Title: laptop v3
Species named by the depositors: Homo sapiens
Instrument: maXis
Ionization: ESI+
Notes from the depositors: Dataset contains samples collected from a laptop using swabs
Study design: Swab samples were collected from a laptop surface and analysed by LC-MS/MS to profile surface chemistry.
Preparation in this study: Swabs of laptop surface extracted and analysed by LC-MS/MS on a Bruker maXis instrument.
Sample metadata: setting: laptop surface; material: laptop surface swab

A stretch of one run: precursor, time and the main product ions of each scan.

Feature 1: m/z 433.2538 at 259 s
strong (>30%): 433.2533 227.1332 417.2508
medium (5-30%): 415.2247 181.0481 277.1428 241.0858 348.2211 147.1153 251.1241 417.2089 141.0150 245.1411 277.1821

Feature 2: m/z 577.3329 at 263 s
strong (>30%): 577.3337 575.3141 463.2688 379.2064
medium (5-30%): 377.1877 561.3370 293.1721 521.3066 435.2447 249.1486 233.0765 279.1593 123.0783 137.0608

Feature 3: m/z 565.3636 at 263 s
strong (>30%): 565.3693 563.3514
medium (5-30%): 447.2711 548.3348 465.2683 191.0660 279.0590 505.3201 307.1569 111.0454 171.1004 363.2126 319.1834 548.3477

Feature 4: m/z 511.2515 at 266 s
strong (>30%): 511.2478 267.1192
medium (5-30%): 509.3186 285.1347 323.1449 435.2825 137.0634 491.2882 123.0793 193.1234 509.2468 135.0778 261.1046 195.0983

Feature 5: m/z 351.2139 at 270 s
strong (>30%): 351.2166 349.2017
medium (5-30%): 231.1380 349.2328 111.0889 225.1251 182.0764 139.0013 277.1295 177.1277 211.0768 295.8955 121.0684 152.1238

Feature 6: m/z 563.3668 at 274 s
strong (>30%): 561.3392 293.1373
medium (5-30%): 125.0961 449.2766 447.2781 194.1263 505.3122 137.0588 361.2051 547.3619 165.0473 363.2281 445.2595 548.3450

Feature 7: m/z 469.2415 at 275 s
strong (>30%): 469.2400
medium (5-30%): 467.2514 95.0879 187.0387 173.1066 107.0852 138.0602 93.0838 145.1036 134.1028 142.0253 173.1397 187.1393 244.0997

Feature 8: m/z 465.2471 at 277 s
strong (>30%): 465.2448 463.2679 463.3052 447.2651
medium (5-30%): 463.2228 121.1021 188.0629 205.1196 194.9977 195.1005 311.1129 109.0672 233.1467 228.0615

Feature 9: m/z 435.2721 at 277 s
strong (>30%): 435.2725
medium (5-30%): 433.2597 433.2940 417.2560 119.0817 231.1371 418.2701 377.2265 249.1475 201.0333 389.2290 218.9971 135.0788 225.1212

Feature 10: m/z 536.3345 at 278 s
strong (>30%): 184.0738 419.2409 536.3328 534.3108 533.3079 335.1799 518.3392 393.2224 477.2856
medium (5-30%): 185.0698 534.2523 517.3158 249.1466 223.0932

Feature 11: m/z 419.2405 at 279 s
strong (>30%): 419.2403
medium (5-30%): 233.1154 417.2411 227.1290 229.1344 403.2513 171.1021
weak (<5%): 228.1350 249.1369 285.2956 128.0789 149.1024 159.0736 283.1132

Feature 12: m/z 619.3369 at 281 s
strong (>30%): 227.1270 617.3666 171.1028 145.1013 413.2159 245.1381 517.3025 125.0941 123.0789 228.1310 251.1486 415.2242 133.0641 352.2057

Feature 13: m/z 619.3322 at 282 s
strong (>30%): 617.3644 227.1273 171.1038 161.0965 397.2102 225.1162 365.1418 121.0661 125.0655 125.0977 347.2108
medium (5-30%): 105.0688 333.2020 429.2382

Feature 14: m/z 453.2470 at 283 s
strong (>30%): 453.2473 383.2040
medium (5-30%): 451.2657 179.0754 139.0761 311.1870 251.1205 133.0984 168.0940 135.1142 163.1211 433.2542 247.1353 384.2023

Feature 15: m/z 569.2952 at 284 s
strong (>30%): 569.2941
medium (5-30%): 566.3766 227.1320 567.3607 382.2001 207.1351 409.1841 395.2064 211.0929 235.0999 171.1019 409.2094 385.1892 381.1911

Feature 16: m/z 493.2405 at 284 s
strong (>30%): 493.2404
medium (5-30%): 249.1089 491.2991 189.0867
weak (<5%): 109.0644 149.0935 107.0482 305.1408 461.3008 165.0910 307.1566 203.0485 131.0827 193.0724

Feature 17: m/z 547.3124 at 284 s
strong (>30%): 545.3375 227.1264 373.2181 171.0995 245.1414 387.2136 545.2899 217.1100 213.1102 369.2273 401.2136 126.0955 511.2951 342.2013

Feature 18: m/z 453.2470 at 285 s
strong (>30%): 451.2654 453.2405 451.2196
medium (5-30%): 383.1979 163.1128 227.1195 165.0969 199.1403 222.9433 171.0408 179.1101 113.0995 135.0834 135.8889

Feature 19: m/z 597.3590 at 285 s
strong (>30%): 597.3594 595.3461
medium (5-30%): 353.2300 354.2290 595.2954 379.2084 336.2003 353.1863 319.1866 337.1958 227.1242 349.2002 111.0784 375.2196

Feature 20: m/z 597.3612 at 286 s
strong (>30%): 597.3580 595.3423
medium (5-30%): 209.1182 353.2233 225.1161 594.3624 193.1292 351.2054 211.0937 579.3499 387.2998 409.1778 267.1117 452.2456

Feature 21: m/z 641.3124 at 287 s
strong (>30%): 641.3134 639.3038 639.3878 121.0617 171.1043
medium (5-30%): 227.1290 638.3671 595.3073 437.2178 149.0976 468.2283 141.0861 131.1214 181.1250

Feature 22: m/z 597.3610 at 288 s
strong (>30%): 597.3611
medium (5-30%): 595.3437 423.2087 595.2744 579.3430 594.3698 245.1353 437.2446 379.2030 187.1095 221.1108 151.1100 424.2071
weak (<5%): 167.1029

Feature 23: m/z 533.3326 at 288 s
strong (>30%): 184.0713 531.3010 517.3091 289.1443 333.1622 111.0789 121.1041 227.1206 125.0001 152.0722 93.0685 189.0902 303.1222 375.2109

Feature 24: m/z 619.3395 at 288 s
strong (>30%): 617.3631
medium (5-30%): 227.1244 187.1367 393.2224 616.3566 245.1313 309.1642 503.2632 335.2131 171.1047 602.3193 504.3035 547.3518 149.0966

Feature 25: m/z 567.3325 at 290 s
strong (>30%): 565.3716 564.3510 567.3289
medium (5-30%): 565.3117 523.3458 231.1740 194.1017 287.1659 319.2251 245.1376 422.2623 379.1691 565.2595 249.1074

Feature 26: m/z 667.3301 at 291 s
strong (>30%): 667.3299 665.3128 665.3657
medium (5-30%): 479.2233 173.0596 251.1210 184.0746 211.0974 480.2274 187.1167 369.1936 263.1246 345.1671 635.3367

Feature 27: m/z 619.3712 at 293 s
strong (>30%): 617.3635 133.1035 171.1053 375.2227 401.2282 333.1628 303.1914 227.1236 159.0811
medium (5-30%): 213.1129 405.2184 245.1392 249.1505 519.2943

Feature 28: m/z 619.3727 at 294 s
strong (>30%): 619.3808 617.3608
medium (5-30%): 335.1837 171.0995 227.1313 105.0715 251.1301 435.2492 503.2985 253.1401 333.2010 397.2403 293.1788 334.1678

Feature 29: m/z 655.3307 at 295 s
strong (>30%): 655.3306 653.3482
medium (5-30%): 211.0925 121.1016 125.0952 215.1081 437.2093 227.1295 409.2155 155.1082 469.2319 467.2234 273.1806 147.1196

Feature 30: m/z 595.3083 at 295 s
strong (>30%): 595.3109 593.3298
medium (5-30%): 407.2102 435.2063 209.0789 107.0842 193.1210 592.3488 377.1939 409.2165 171.0999 123.0798 419.2057 219.0969

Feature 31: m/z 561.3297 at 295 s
strong (>30%): 561.3371 559.3229 363.2150
medium (5-30%): 377.2280 171.1034 151.1121 109.0997 107.0862 421.2545 447.2700 247.1259 173.0987 149.1339 293.1732

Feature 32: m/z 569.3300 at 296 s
strong (>30%): 569.3302 567.3490 381.2267
medium (5-30%): 409.2148 567.2838 125.0976 157.1032 211.0946 245.1411 227.1274 153.0939 408.2459 151.0747 387.2298

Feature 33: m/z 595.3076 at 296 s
strong (>30%): 595.3110 593.3374
medium (5-30%): 592.3179 349.2033 435.1927 407.2014 209.0814 409.2218 353.2023 351.2125 191.1045 377.1927 165.0475 291.1221

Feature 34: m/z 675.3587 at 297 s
strong (>30%): 227.1293 673.3526 161.0944 673.3944 145.1060 179.0859 361.2297 97.0975 415.2359 107.0836 175.0813 519.2938 107.0525 153.0874

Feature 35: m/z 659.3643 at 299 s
strong (>30%): 227.1292 209.1184 171.1015 125.0955 245.1372 435.2378 397.2260 181.1165 453.2420 415.2328 126.0945 145.0984 109.0667 283.1549

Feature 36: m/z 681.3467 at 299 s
strong (>30%): 681.3461
medium (5-30%): 493.2412 184.0759 679.3364 679.4039 679.4404 494.2363 267.1208 227.1286 455.2090 151.0783 227.0597 297.1717 211.0965

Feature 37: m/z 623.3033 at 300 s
strong (>30%): 623.3045
medium (5-30%): 435.1982 209.0793 437.2104 621.3850 125.0954 107.0822 436.2041 621.3465
weak (<5%): 171.1028 227.1321 438.2119 157.1010 211.0936

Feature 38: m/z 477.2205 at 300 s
strong (>30%): 477.2211 405.2003 475.2603
medium (5-30%): 333.1768 406.2079 361.1701 389.2055 151.0758 149.1025 390.2104 475.2931 317.1724 433.2259 290.2105

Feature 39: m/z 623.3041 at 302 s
strong (>30%): 623.3033 435.1986
medium (5-30%): 209.0761 227.1302 621.3904 437.2141 621.3356 177.0562 620.3823 213.1134 107.0888 123.0806 395.2136 436.2006

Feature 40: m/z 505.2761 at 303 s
strong (>30%): 317.1726 503.2996 503.3299 505.2802
medium (5-30%): 318.1785 149.0995 503.3935 445.2852 387.2257 251.1280 403.2160 333.2014 210.1513 401.2298

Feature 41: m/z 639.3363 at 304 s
strong (>30%): 639.3368 451.2341
medium (5-30%): 637.3234 171.0974 125.0589 369.1902 117.0667 636.4165 207.1427 452.2616 452.2332 225.1069 393.1570 423.1952

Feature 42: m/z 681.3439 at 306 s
strong (>30%): 681.3425
medium (5-30%): 679.4420 493.2370 125.0979 267.1162 184.0716 227.1258 161.1113 563.3010 249.1636 507.2558 365.1329 679.3436 153.1011

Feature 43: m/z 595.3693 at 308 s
strong (>30%): 595.3701
medium (5-30%): 551.3771 552.3805
weak (<5%): 283.1995 451.2885 425.3074 553.3784 265.1908 409.2670 391.2550 426.3107 427.2730 593.3307

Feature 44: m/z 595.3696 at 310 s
strong (>30%): 595.3683
medium (5-30%): 551.3774
weak (<5%): 552.3818 451.2896 593.3296 409.2709 125.0983 409.2185 553.3719 353.1939 367.2137 517.2758 121.1024 592.3192

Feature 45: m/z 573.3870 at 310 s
strong (>30%): 287.1972 143.1162 227.1326
medium (5-30%): 571.2946 125.0969 405.2963 171.1031 461.2427 121.0684 217.1238 361.2005 98.0991 119.1048 333.1972

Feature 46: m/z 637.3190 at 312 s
strong (>30%): 637.3246 635.3717
medium (5-30%): 335.2102 427.2422 211.0955 191.1013 397.2195 437.2101 420.2332 107.0861 541.3247 163.1086 539.2955 330.1755

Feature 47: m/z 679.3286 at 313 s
strong (>30%): 679.3297
medium (5-30%): 677.4234 437.2083 677.4086 491.2229 415.2350 676.4100 265.1039 149.1340 149.0984 247.1221 211.0935 676.4233 147.1172

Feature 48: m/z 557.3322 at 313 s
strong (>30%): 555.3424 139.0777 189.0867 349.2020 227.1267 183.0785 275.1927 555.2461 319.1958 321.1109 498.3254 121.0682 203.1931 365.1013

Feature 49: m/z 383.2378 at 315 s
strong (>30%): 193.1210
medium (5-30%): 380.2484 194.1271 121.1032 381.2378 135.0844 145.0978 212.1186 213.1189 159.1161 91.0517 128.0653 195.1316 256.1502

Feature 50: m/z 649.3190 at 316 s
strong (>30%): 649.3174 249.1092 647.4023 250.1107 171.1016 647.3347
medium (5-30%): 475.2324 211.1149 227.1277 177.1260 163.1109 335.2163 361.1986 423.2069

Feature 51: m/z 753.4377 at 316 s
strong (>30%): 753.4365 751.4287 333.2089 409.2230 751.3878 749.4167 751.4936 454.2487 131.0880 159.0834 579.3533 267.1633 751.4053 95.0820

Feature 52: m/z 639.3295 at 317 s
strong (>30%): 639.3362 637.3579
medium (5-30%): 337.1030 173.1353 125.0956 636.3625 279.1685 211.0897 329.1745 184.0789 437.2162 367.1709 275.1262 227.1237

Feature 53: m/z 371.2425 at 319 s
strong (>30%): 149.0589 105.0320
medium (5-30%): 173.1301 154.0722 369.2543 139.1112 148.8547 179.0752 344.1921 161.0912 164.1163 272.1430 94.8649 105.0497

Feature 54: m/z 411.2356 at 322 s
strong (>30%): 411.2340
medium (5-30%): 409.2568 173.0849 189.1334 173.0999 166.1660 147.1157 212.1681 182.0844 367.1868 149.1001 229.1620 209.0428 227.1525

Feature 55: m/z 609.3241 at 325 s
strong (>30%): 609.3262 421.2198 607.3503 227.1246
medium (5-30%): 145.0995 337.1028 607.3034 211.0986 319.1583 133.1019 109.1012 173.1349 213.1017 295.1521

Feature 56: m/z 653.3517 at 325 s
strong (>30%): 653.3505 337.1022 338.1069
medium (5-30%): 651.3557 337.2336 650.3951 339.2475 465.2510 99.0429 211.0968 340.2556 651.4145 136.0851 227.1278

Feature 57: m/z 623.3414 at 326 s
strong (>30%): 623.3436 621.3732
medium (5-30%): 435.2368 621.3876 437.2132 209.1137 107.0846 337.1070 211.0934 609.3203 179.0329 91.0556 227.1305 309.1728

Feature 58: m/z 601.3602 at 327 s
strong (>30%): 601.3688 227.1285 171.1006 599.3280
medium (5-30%): 598.3973 151.0807 361.2324 125.0963 273.1465 418.2106 414.2644 123.1167 459.2874 397.2163

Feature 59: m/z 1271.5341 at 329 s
strong (>30%): 1271.5355 1211.5051
medium (5-30%): 1151.4803 601.3048 971.4484 157.1010 381.2303 520.3597 795.4796 581.3704 357.6958 677.3804 691.4498 431.2091

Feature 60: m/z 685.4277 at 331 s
strong (>30%): 685.4294
medium (5-30%): 683.3801 184.0698 437.2692 271.1729 107.0900 174.1022 219.1175 481.2922 259.1725 511.3313 163.1128 509.3200 637.3939

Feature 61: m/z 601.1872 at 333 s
strong (>30%): 601.1890 281.1004 599.3457 365.1303 507.1882 598.3083 261.1005 245.1446 332.1802 338.2780 191.1002 497.3533 107.0845 423.9471

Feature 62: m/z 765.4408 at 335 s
strong (>30%): 765.4355
medium (5-30%): 227.1262 763.4236 437.2164 351.2130 763.4758 171.0998 125.0961 223.1120 577.3333 119.0889 143.0866 633.3713 609.3279

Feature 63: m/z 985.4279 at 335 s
strong (>30%): 985.4276 303.2045 496.3391 565.2750 982.5139
medium (5-30%): 745.3453 983.6194 925.3992 171.1077 459.2554 518.3194 865.3854 927.4107 209.1361

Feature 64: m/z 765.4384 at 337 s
strong (>30%): 765.4351
medium (5-30%): 763.4233 437.2136 577.3320 211.0900 227.1274 475.2929 353.2234 125.0943 146.9818 107.0830 349.1931 518.3149 252.1285

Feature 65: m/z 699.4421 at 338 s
strong (>30%): 699.4371 697.4254
medium (5-30%): 494.2897 696.4223 227.1262 419.2371 511.3391 163.1118 431.2929 172.1139 545.3429 95.0840 513.3245 393.2190

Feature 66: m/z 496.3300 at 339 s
strong (>30%): 184.0736
medium (5-30%): 124.9997 104.1071 185.0805 496.3364 313.2709 267.1537 478.3286 293.2194 166.0653 493.3186 109.0629 494.3215 172.9732

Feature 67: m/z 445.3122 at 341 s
strong (>30%): 445.3141
medium (5-30%): 304.9871 80.9179 161.1379 111.0676 443.2480 227.1850 209.1343 251.9662 271.7952 172.9155 233.1432 301.1031 344.2878

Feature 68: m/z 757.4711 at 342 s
strong (>30%): 757.4657
medium (5-30%): 755.4579 125.0956 755.4095 171.1039 419.2337 184.0727 417.2182 227.1266 753.4350 131.0826 223.0974 107.0845 435.3022

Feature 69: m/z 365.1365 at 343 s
strong (>30%): 365.1329
medium (5-30%): 164.0910 180.0693 301.0759 130.9097 106.0377 105.0352 145.0510 153.0290 199.0616 271.1305 259.1699 174.0577 165.0924

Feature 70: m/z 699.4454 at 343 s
strong (>30%): 699.4430
medium (5-30%): 697.4265 511.3391
weak (<5%): 681.4329 512.3366 211.0962 179.1100 163.1110 365.1309 125.0982 227.1244 356.1501 169.1001 219.1412

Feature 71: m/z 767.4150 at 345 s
strong (>30%): 767.4199
medium (5-30%): 353.1952 765.4141 579.3245 365.1338 267.1244 763.4400 439.2248 369.2352 437.2116 153.0958 335.1902 135.1157 211.0946

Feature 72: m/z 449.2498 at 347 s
strong (>30%): 449.2508
medium (5-30%): 193.1287 447.2789 425.1315 175.1481 176.1259 208.0690 247.1321 99.0808 336.2405 117.0692 119.0788 224.0818 235.1334

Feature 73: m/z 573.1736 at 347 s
strong (>30%): 573.1732
medium (5-30%): 233.0792 385.2333 381.0924 149.0611
weak (<5%): 105.0306 451.1342 313.2666 171.0954 159.0886 387.2280 135.1134 571.3698 125.0952

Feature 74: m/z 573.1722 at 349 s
strong (>30%): 573.1743
medium (5-30%): 571.3643 307.1421 570.3785 207.1006 267.1547 571.3229 233.0733 557.3149 385.2357 457.2587 278.2292 152.1236 187.1494

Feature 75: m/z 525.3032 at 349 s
strong (>30%): 525.3065
medium (5-30%): 523.3511 390.2793 293.2000 137.0596 185.0694 145.1060 209.1144 513.3655 176.1152 239.1448 319.2249 235.2126 469.1477

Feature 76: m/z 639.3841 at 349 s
strong (>30%): 639.3835 637.3615 365.1377
medium (5-30%): 109.0995 223.1064 237.1808 149.0917 636.3321 623.3814 183.1147 131.0845 249.1662 147.1227 153.0840

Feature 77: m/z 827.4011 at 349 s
strong (>30%): 827.4049
medium (5-30%): 184.0721 163.1158 365.1295 413.1960 471.2171 325.1624 123.0807 95.0859 193.1243 825.4705 149.0926 598.3447 825.5408

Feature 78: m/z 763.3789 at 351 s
strong (>30%): 421.2325
medium (5-30%): 321.1438 422.2355 146.9822 365.1350 221.0553
weak (<5%): 322.1463 203.0453 423.2353

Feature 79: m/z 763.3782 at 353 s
strong (>30%): 421.2332 365.1373
medium (5-30%): 321.1451 422.2375 146.9808 366.1396 761.4655 322.1399 421.2820 221.0506 423.2354 437.2209 351.2512 184.0734

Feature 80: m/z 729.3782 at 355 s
strong (>30%): 469.3517 365.1370 171.0991 227.1278 184.0720 389.2039 391.2803 125.0937
medium (5-30%): 727.3878 227.2001 201.1610 133.0978 392.2817 397.2188

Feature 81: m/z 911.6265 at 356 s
strong (>30%): 911.6247 365.1377
medium (5-30%): 109.1024 227.1301 908.5660 563.3064 121.0995 909.5044 366.1348 317.2102 568.3610 383.2076 370.2181 909.5704

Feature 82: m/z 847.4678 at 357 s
strong (>30%): 847.4664
medium (5-30%): 429.1745 591.2248 659.3588 685.4083 365.1375 686.4072 592.2250 184.0742 497.3109 845.4446 660.3638 127.0425 209.1176

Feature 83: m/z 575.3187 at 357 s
strong (>30%): 575.3175
medium (5-30%): 365.1340 331.1896 391.2053 573.3085 387.2079 307.2284 573.3975 363.2180 171.1007 211.0943 510.4194 552.3125 366.1355

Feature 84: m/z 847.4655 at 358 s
strong (>30%): 847.4675
medium (5-30%): 591.2297 659.3624 429.1729 592.2295 660.3670 347.0934 685.4085 405.1393 497.3036 845.4688 365.1259 844.5004
weak (<5%): 845.5225

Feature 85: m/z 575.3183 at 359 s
strong (>30%): 575.3175 573.4029
medium (5-30%): 365.1382 391.2187 209.0811 573.3752 267.1371 228.1454 367.2322 573.2971 223.1332 125.0996 387.2120 375.2095

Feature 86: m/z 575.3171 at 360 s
strong (>30%): 575.3162 573.4013
medium (5-30%): 331.1835 121.0986 301.1375 366.1399 391.1982 517.2469 191.0997 279.1649 375.2102 385.2618 153.0887 227.1302

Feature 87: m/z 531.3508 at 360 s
strong (>30%): 531.3558 171.1021 529.3483
medium (5-30%): 153.0919 125.0946 227.1273 415.2770 387.2377 97.0999 247.1004 189.1629 528.3479 105.0670 245.1399

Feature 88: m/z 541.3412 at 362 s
strong (>30%): 541.3457 539.3494
medium (5-30%): 261.1097 538.3414 301.1397 265.1400 267.1544 267.1769 227.1286
weak (<5%): 135.1193 125.0943 262.1075 165.0900 189.1031

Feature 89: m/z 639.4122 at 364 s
strong (>30%): 184.0735 639.4077 365.1386
medium (5-30%): 124.9986 185.0796 553.3024 366.1404 159.1207 173.1008 199.1151 636.4083 637.3481 145.0988 341.2055

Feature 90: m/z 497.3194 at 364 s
strong (>30%): 497.3203
medium (5-30%): 495.3357
weak (<5%): 494.3148 95.0843 102.0677 161.1368 233.1923 135.1164 221.2276 228.2057 257.1848 495.3001 86.0172 225.2146

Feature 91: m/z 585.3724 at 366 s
strong (>30%): 585.3719
medium (5-30%): 583.3524
weak (<5%): 582.3650 582.3263 139.0739 305.2070 263.1648 243.1286 333.2067 179.1075 583.2751 161.1016 277.1825 410.2379
